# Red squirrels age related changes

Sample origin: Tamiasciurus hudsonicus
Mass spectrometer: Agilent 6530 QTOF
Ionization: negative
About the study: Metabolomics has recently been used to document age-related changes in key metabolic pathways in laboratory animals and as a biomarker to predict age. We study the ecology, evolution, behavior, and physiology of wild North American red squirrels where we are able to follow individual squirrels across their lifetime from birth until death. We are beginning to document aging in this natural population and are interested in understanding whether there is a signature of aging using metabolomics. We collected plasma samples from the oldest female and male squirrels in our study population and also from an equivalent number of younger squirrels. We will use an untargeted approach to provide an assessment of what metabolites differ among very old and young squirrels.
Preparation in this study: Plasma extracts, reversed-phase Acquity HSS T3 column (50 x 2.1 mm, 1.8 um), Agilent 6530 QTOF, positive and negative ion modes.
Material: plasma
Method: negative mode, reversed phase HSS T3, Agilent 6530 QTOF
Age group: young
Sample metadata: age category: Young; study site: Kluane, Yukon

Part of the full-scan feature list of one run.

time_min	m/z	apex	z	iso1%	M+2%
0.51	158.978	3.1e4	1	18	16
0.51	160.842	1.3e4	1	5	-
0.52	226.966	1.8e4	1	18	17
0.53	362.941	2.0e4	1	23	-
0.53	294.953	1.2e4	1	17	16
0.55	248.961	1.7e5	1	5	2
0.55	316.948	1.7e5	1	6	-
0.55	452.924	1.4e5	1	7	3
0.55	588.899	1.3e5	1	10	4
0.55	384.936	1.3e5	1	8	3
0.55	520.911	1.3e5	1	9	-
0.55	656.887	8.9e4	1	11	-
0.55	724.874	8.1e4	-	-	-
0.55	792.861	6.6e4	-	-	-
0.55	180.973	6.4e4	-	-	-
0.55	860.849	4.8e4	-	-	-
0.55	928.836	3.3e4	-	-	-
0.55	996.825	2.5e4	-	-	-
0.55	604.873	1.2e4	1	11	-
0.55	672.860	1.1e4	-	-	-
0.55	536.885	1.1e4	-	-	-
0.56	112.986	3.0e5	1	2	-
0.56	442.895	2.1e4	-	-	-
0.56	578.871	2.1e4	1	11	-
0.57	102.957	6.6e4	-	-	-
0.57	238.932	5.1e4	-	-	-
0.57	306.919	5.1e4	-	-	-
0.57	296.891	4.1e4	-	-	-
0.57	374.907	2.9e4	-	-	-
0.57	298.887	2.5e4	-	-	-
0.57	364.879	2.2e4	-	-	-
0.57	104.954	2.2e4	-	-	-
0.57	170.944	1.8e4	-	-	-
0.57	240.929	1.7e4	-	-	-
0.57	308.917	1.6e4	-	-	-
0.57	366.875	1.4e4	-	-	-
0.57	492.822	1.1e4	-	-	-
0.57	422.837	1.0e4	-	-	-
0.58	286.861	3.2e4	-	-	-
0.58	288.859	3.0e4	-	-	-
0.58	228.903	2.5e4	-	-	-
0.58	230.900	1.6e4	-	-	-
0.58	354.849	1.2e4	-	-	-
0.59	278.830	3.4e4	-	-	-
0.59	276.833	2.6e4	-	-	-
0.59	218.874	1.6e4	-	-	-
0.59	280.827	1.5e4	-	-	-
0.59	220.871	1.5e4	-	-	-
0.59	346.817	1.2e4	-	-	-
0.60	154.061	1.3e4	-	-	-
0.60	336.788	1.2e4	-	-	-
0.61	179.056	9.3e4	-	-	-
0.61	92.928	5.7e4	-	-	-
0.61	225.061	4.5e4	-	-	-
0.61	94.925	3.7e4	-	-	-
0.61	89.025	1.9e4	-	-	-
0.62	145.062	5.4e4	-	-	-
0.62	268.801	5.3e4	-	-	-
0.62	61.989	4.7e4	-	-	-
0.62	270.798	3.2e4	-	-	-
0.62	266.804	3.1e4	-	-	-
0.62	328.757	1.6e4	-	-	-
0.62	444.674	1.5e4	-	-	-
0.62	560.592	1.5e4	-	-	-
0.62	502.633	1.4e4	-	-	-
0.62	442.677	1.3e4	-	-	-
0.62	384.719	1.3e4	-	-	-
0.62	562.589	1.2e4	-	-	-
0.62	386.716	1.2e4	-	-	-
0.62	118.051	1.2e4	-	-	-
0.62	794.426	1.1e4	-	-	-
0.62	558.594	1.0e4	-	-	-
0.62	504.630	1.0e4	-	-	-
0.62	272.795	1.0e4	-	-	-
0.64	215.033	2.9e6	1	7	35
0.64	217.162	6.8e4	1	4	-
0.64	174.089	3.7e4	-	-	-
0.64	152.883	3.0e4	-	-	-
0.64	150.886	2.8e4	-	-	-
0.64	326.759	2.0e4	-	-	-
0.64	195.050	2.0e4	-	-	-
0.64	208.845	1.8e4	-	-	-
0.64	325.126	1.8e4	-	-	-
0.64	210.066	1.2e4	-	-	-
0.64	260.981	1.2e4	-	-	-
0.65	210.842	2.5e4	-	-	-
0.65	152.048	1.1e4	-	-	-
0.65	367.107	1.1e4	-	-	-
0.65	212.840	1.1e4	-	-	-
0.66	135.030	2.0e5	1	5	-
0.66	157.037	5.5e4	-	-	-
0.66	315.094	2.1e4	1	12	-
0.66	955.973	1.1e4	1	22	36
0.66	185.022	2.3e4	-	-	-
0.66	130.062	1.5e4	-	-	-
0.67	377.086	5.0e4	1	14	37
0.67	256.059	2.6e4	1	12	37
0.67	161.011	1.6e4	-	-	-
0.67	435.045	1.1e4	1	19	69
0.68	133.015	2.1e5	1	4	-
